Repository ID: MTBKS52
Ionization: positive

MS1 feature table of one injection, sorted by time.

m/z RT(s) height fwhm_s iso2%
112.017 4 4.1e0 4 -
130.008 4 6.1e0 4 -
117.933 5 1.7e1 2 -
128.034 5 5.1e0 3 -
141.004 5 4.1e0 4 -
131.969 6 6.1e0 6 -
102.093 7 1.4e1 6 -
114.971 7 1.4e1 5 -
100.933 8 3.5e0 4 -
186.961 10 3.8e1 6 -
126.960 10 4.1e0 4 -
156.968 10 1.1e1 3 -
262.859 10 7.1e0 3 -
138.974 10 4.1e0 5 -
102.014 11 6.1e0 2 -
143.960 12 2.5e1 7 -
112.961 12 1.3e1 3 -
146.938 12 5.1e0 6 -
143.960 13 2.5e1 7 -
117.938 14 1.8e1 3 -
156.965 14 6.1e0 3 -
241.891 14 1.7e1 6 -
135.950 14 1.0e1 3 -
149.956 15 1.1e1 4 -
102.094 16 7.1e0 5 -
140.993 17 8.1e0 5 -
186.964 17 3.3e1 8 -
297.093 17 4.1e0 4 -
135.942 18 1.1e1 3 -
149.951 18 7.1e0 5 -
139.962 19 1.5e1 5 -
117.940 20 1.7e1 4 -
112.956 20 9.1e0 6 -
453.785 20 4.8e0 4 -
195.913 21 6.1e0 5 -
142.964 22 1.5e1 8 -
117.935 24 1.5e1 4 -
163.949 24 1.3e1 5 -
114.974 24 9.1e0 7 -
107.956 24 6.2e0 4 -
262.847 25 6.1e0 4 -
184.987 26 8.2e0 5 -
137.960 26 4.3e0 3 -
186.961 26 2.9e1 4 -
159.965 27 1.2e1 5 -
149.958 29 6.1e0 4 -
143.963 30 2.5e1 7 -
139.963 30 1.7e1 3 -
182.971 31 1.5e1 6 -
155.004 31 6.1e0 5 -
179.065 31 3.0e0 3 -
101.963 32 3.0e0 5 -
145.931 33 2.0e1 6 -
453.794 33 9.1e0 5 -
102.090 34 9.1e0 6 -
201.026 34 3.8e0 4 -
186.957 35 3.2e1 10 -
118.946 36 1.4e1 13 -
112.956 36 7.2e0 10 -
151.949 36 6.1e0 5 -
102.093 38 9.1e0 5 -
155.000 39 6.5e0 5 -
291.868 39 3.0e0 3 -
143.960 39 2.8e1 5 -
186.961 39 2.7e1 5 -
125.971 39 7.1e0 4 -
115.966 39 5.1e0 3 -
139.964 40 1.2e1 6 -
149.957 42 2.7e1 4 -
105.004 42 2.5e1 4 -
298.942 42 2.3e1 3 -
557.861 43 4.1e1 4 -
170.070 43 3.7e1 4 -
123.043 43 3.6e1 4 -
583.902 43 2.0e1 4 -
758.830 43 1.8e1 3 -
613.874 43 3.3e1 3 -
785.811 43 3.3e1 3 -
110.267 43 2.9e1 3 -
582.893 43 2.3e1 3 -
727.837 43 2.2e1 3 -
899.795 43 1.6e1 3 -
683.817 43 1.3e1 4 -
110.310 43 1.3e1 2 -
133.002 44 3.5e1 3 -
327.901 44 3.3e1 3 -
497.916 44 2.7e1 3 -
481.862 44 2.6e1 4 -
476.773 44 2.5e1 3 -
116.986 44 2.4e1 3 -
787.802 44 2.0e1 3 -
105.965 44 1.2e1 5 -
244.872 44 3.4e1 3 -
587.809 44 1.5e1 3 -
185.958 44 1.2e1 4 -
173.021 50 2.5e1 2 -
203.056 52 3.7e1 5 -
118.088 52 2.1e1 3 -
130.969 53 1.3e1 3 -
304.159 53 2.0e1 4 -
475.187 56 3.6e1 4 -
128.039 56 1.3e1 4 -
713.202 56 2.2e1 2 -
134.049 57 3.5e1 6 -
776.114 57 3.2e1 5 -
133.064 57 2.4e1 4 -
553.066 58 3.9e1 4 -
433.016 58 2.1e1 3 -
652.948 59 2.7e1 4 -
210.941 59 2.6e1 8 -
219.027 59 1.6e1 7 -
569.916 59 9.1e0 6 -
174.892 60 2.5e1 4 -
189.040 60 1.3e1 6 -
530.067 60 8.6e0 3 -
314.985 61 3.0e1 4 -
222.945 61 1.7e1 4 -
679.031 61 1.4e1 4 -
157.019 62 1.9e1 4 -
141.957 62 1.6e1 7 -
495.008 62 3.1e1 8 -
175.129 62 9.1e0 3 -
307.080 63 1.8e1 10 -
624.058 63 6.1e0 3 -
303.018 63 6.1e0 3 -
134.048 64 1.4e1 4 -
101.020 64 5.1e0 5 -
463.994 64 5.1e0 6 -
244.990 65 1.9e1 5 -
133.059 65 1.4e1 4 -
143.035 65 1.2e1 5 -
280.950 65 2.6e1 6 -
105.112 65 9.1e0 8 -
187.028 65 6.2e0 4 -
104.073 65 5.1e0 5 -
125.025 66 1.2e1 8 -
169.014 66 3.8e1 3 -
115.039 66 1.3e1 7 -
158.966 66 1.2e1 4 -
125.020 66 7.8e0 6 -
227.019 67 1.8e1 5 -
258.119 67 6.1e0 4 -
613.164 67 1.5e1 6 -
321.969 68 2.1e1 4 -
175.125 68 7.7e0 5 -
322.975 68 2.3e1 5 -
233.972 68 1.2e1 4 -
365.113 69 2.8e1 5 -
393.984 69 1.6e1 6 -
130.049 70 3.3e1 2 -
169.017 70 3.2e1 4 -
365.108 70 3.1e1 6 -
110.014 70 7.1e0 7 -
128.990 70 3.0e0 4 -
384.098 71 7.1e0 4 -
120.065 71 6.2e0 5 -
265.024 72 1.5e1 2 -
139.038 72 1.5e1 3 -
172.976 72 6.1e0 12 -
133.063 72 9.5e0 5 -
130.051 73 2.8e1 14 -
147.081 73 2.3e1 4 -
148.060 73 3.2e1 9 -
247.049 73 2.6e1 9 -
305.996 73 9.1e0 5 -
440.014 74 6.1e0 4 -
427.081 75 4.1e0 4 -
128.956 75 1.6e1 5 -
185.952 75 1.0e1 6 -
264.026 75 8.1e0 4 -
406.987 75 7.0e0 4 -
147.077 76 1.0e1 4 -
142.967 76 5.1e0 3 -
219.105 76 7.1e0 3 -
127.040 77 1.3e1 2 -
143.960 77 1.1e1 7 -
145.935 77 7.4e0 7 -
113.966 78 1.7e1 8 -
514.122 78 1.2e1 4 -
145.969 78 1.2e1 4 -
338.108 78 9.1e0 6 -
143.035 79 1.6e1 4 -
101.024 79 1.5e1 6 -
231.985 79 3.0e0 4 -
112.050 79 1.5e1 2 -
115.039 79 1.5e1 5 -
261.064 79 1.3e1 10 -
101.028 79 8.8e0 5 -
116.067 79 7.1e0 3 -
153.068 79 4.1e0 5 -
136.064 80 3.7e1 3 -
402.006 80 1.7e1 4 -
189.036 80 1.5e1 3 -
148.064 80 2.4e1 8 -
133.058 80 9.5e0 6 -
158.964 81 2.7e1 13 -
113.961 81 1.9e1 4 -
128.951 82 2.1e1 8 -
349.972 82 1.0e1 5 -
128.958 82 2.6e1 5 -
158.960 83 2.3e1 10 -
263.956 83 1.3e1 4 -
230.996 84 2.4e1 3 -
102.058 84 9.7e0 4 -
392.981 84 8.1e0 4 -
102.088 84 5.1e0 4 -
461.980 84 4.1e0 4 -
148.060 85 1.8e1 13 -
452.992 85 1.5e1 6 -
314.977 85 1.4e1 3 -
383.087 85 8.1e0 3 -
377.991 85 4.1e0 3 -
381.084 85 3.7e1 6 -
123.059 85 9.1e0 7 -
104.054 86 2.7e1 5 -
435.965 86 1.8e1 4 -
157.015 86 2.9e1 13 -
143.955 87 2.0e1 5 -
130.969 87 1.6e1 6 -
454.980 87 1.1e1 5 -
320.149 88 1.7e1 2 -
116.070 88 7.1e0 3 -
127.043 89 7.1e0 5 -
303.988 89 6.7e0 4 -
143.036 89 3.7e1 7 -
462.979 89 2.9e1 5 -
463.990 89 1.4e1 5 -
113.025 90 3.8e1 6 -
405.992 90 3.5e1 7 -
222.064 90 3.1e1 6 -
450.993 91 2.9e1 4 -
589.078 91 1.7e1 4 -
175.024 92 3.8e1 5 -
263.010 92 1.0e1 5 -
187.975 92 5.7e0 3 -
247.134 92 1.5e1 4 -
147.032 93 3.9e1 7 -
409.016 93 3.7e1 5 -
391.983 93 2.9e1 9 -
446.978 93 1.2e1 5 -
492.909 93 1.0e1 4 -
442.984 93 3.4e1 7 -
391.990 93 3.1e1 5 -
261.067 93 1.2e1 2 -
394.995 94 3.9e1 5 -
248.034 94 2.3e1 4 -
187.938 94 7.1e0 5 -
291.960 94 2.6e1 6 -
307.087 94 1.6e1 5 -
364.030 94 5.1e0 4 -
269.961 94 3.2e0 5 -
187.112 95 9.0e0 6 -
130.049 95 3.0e1 10 -
115.966 95 7.1e0 4 -
110.016 96 5.1e0 3 -
104.107 97 1.3e1 7 -
241.889 97 5.1e0 3 -
130.971 97 2.6e1 9 -
289.976 97 8.2e0 7 -
116.070 97 6.1e0 5 -
128.955 98 2.5e1 7 -
143.959 98 2.3e1 13 -
154.998 98 6.3e0 6 -
228.970 99 3.4e1 2 -
102.083 99 4.1e0 7 -
102.058 99 3.8e0 4 -
213.957 99 7.1e0 4 -
570.132 99 6.8e0 5 -
145.964 100 6.8e0 5 -
187.944 100 5.1e0 7 -
113.021 100 5.1e0 3 -
349.063 100 4.1e0 4 -
256.972 100 1.7e1 3 -
339.088 100 7.1e0 3 -
439.110 100 4.1e0 4 -
568.134 101 1.2e1 5 -
185.948 101 5.1e0 6 -
106.044 101 4.1e0 3 -
673.187 101 2.4e1 9 -
115.038 101 6.1e0 5 -
271.987 101 4.1e0 3 -
346.133 102 8.1e0 5 -
310.060 102 9.1e0 5 -
297.087 102 8.1e0 2 -
115.964 103 7.1e0 4 -
101.021 103 6.1e0 5 -
114.054 103 5.1e0 6 -
145.928 104 1.1e1 4 -
154.970 104 7.1e0 4 -
127.046 104 5.1e0 6 -
187.107 104 5.1e0 5 -
128.953 105 3.1e1 5 -
170.084 105 2.5e1 5 -
285.945 105 4.1e0 2 -
449.010 105 3.0e0 4 -
305.974 106 1.4e1 3 -
202.954 106 8.1e0 6 -
112.960 106 5.1e0 3 -
121.066 107 3.4e1 5 -
111.975 107 6.1e0 4 -
149.955 107 4.1e0 5 -
556.141 107 1.3e1 4 -
568.117 107 1.2e1 5 -
645.185 108 3.9e1 3 -
409.098 108 1.5e1 4 -
190.073 108 1.3e1 4 -
172.066 108 8.1e0 3 -
286.090 108 4.1e0 4 -
115.963 108 6.1e0 4 -
673.173 109 1.2e1 8 -
114.058 109 6.9e0 5 -
113.965 109 3.3e1 14 -
351.087 109 7.1e0 4 -
229.159 110 4.1e1 10 -
130.969 110 2.9e1 8 -
343.992 110 1.3e1 4 -
635.190 110 8.1e0 3 -
128.958 110 2.3e1 6 -
102.089 110 9.3e0 3 -
229.154 111 3.3e1 8 -
130.964 111 2.0e1 6 -
119.049 112 3.6e1 4 -
241.154 113 3.6e1 3 -
217.955 113 3.5e1 4 -
189.957 113 3.2e1 4 -
269.162 113 2.9e1 4 -
361.004 113 1.4e1 6 -
299.075 113 1.1e1 3 -
306.090 113 5.1e0 5 -
213.981 113 3.6e1 4 -
290.136 113 1.7e1 4 -
668.087 113 1.0e1 3 -
347.070 113 8.1e0 5 -
187.108 113 7.1e0 3 -
159.027 114 1.5e1 5 -
213.128 114 9.1e0 5 -
117.960 114 4.1e0 4 -
102.094 114 9.1e0 5 -
186.958 115 2.1e1 4 -
169.012 116 3.8e1 4 -
349.070 117 3.4e1 3 -
130.966 117 3.2e1 3 -
143.965 117 1.2e1 5 -
449.231 117 1.1e1 3 -
127.966 117 4.1e0 5 -
121.066 118 2.2e1 3 -
137.072 119 1.3e1 4 -
241.159 119 3.4e1 5 -
175.122 119 6.1e0 4 -
111.021 120 1.2e1 6 -
116.072 121 1.5e1 4 -
780.340 122 7.6e0 5 -
474.204 122 7.1e0 3 -
435.211 124 7.4e0 4 -
145.930 124 9.4e0 4 -
136.076 125 8.4e0 4 -
241.159 126 1.8e1 3 -
126.957 126 5.1e0 3 -
195.917 126 4.1e0 4 -
186.960 126 2.8e1 8 -
159.971 127 8.1e0 6 -
242.893 127 4.1e0 5 -
129.098 127 4.1e0 4 -
375.108 127 1.3e1 4 -
189.963 127 7.1e0 2 -
166.093 127 6.1e0 7 -
130.012 127 6.1e0 4 -
334.162 128 3.9e1 4 -
291.090 128 8.1e0 4 -
258.897 128 6.1e0 3 -
450.093 128 3.0e0 4 -
117.961 129 5.1e0 3 -
185.982 129 7.5e0 4 -
120.081 129 6.1e0 3 -
165.051 130 3.0e0 5 -
130.064 130 9.1e0 5 -
111.023 131 1.5e1 9 -
100.509 131 8.1e0 5 -
480.107 131 5.1e0 3 -
569.150 132 1.9e1 2 -
150.057 133 1.5e1 4 -
104.103 133 4.1e0 3 -
116.981 134 4.1e0 3 -
331.191 134 3.0e0 3 -
179.073 134 7.1e0 3 -
115.964 135 1.4e1 3 -
126.956 136 6.3e0 2 -
322.081 136 6.1e0 4 -
209.048 137 1.6e1 5 -
181.058 137 8.4e0 3 -
111.019 138 2.2e1 9 -
112.959 138 9.9e0 4 -
112.011 138 8.1e0 3 -
241.894 138 8.1e0 4 -
130.012 138 5.4e0 4 -
442.018 138 3.0e0 4 -
109.024 139 6.1e0 3 -
140.962 139 5.2e0 4 -
331.199 140 1.1e1 3 -
100.509 140 9.1e0 7 -
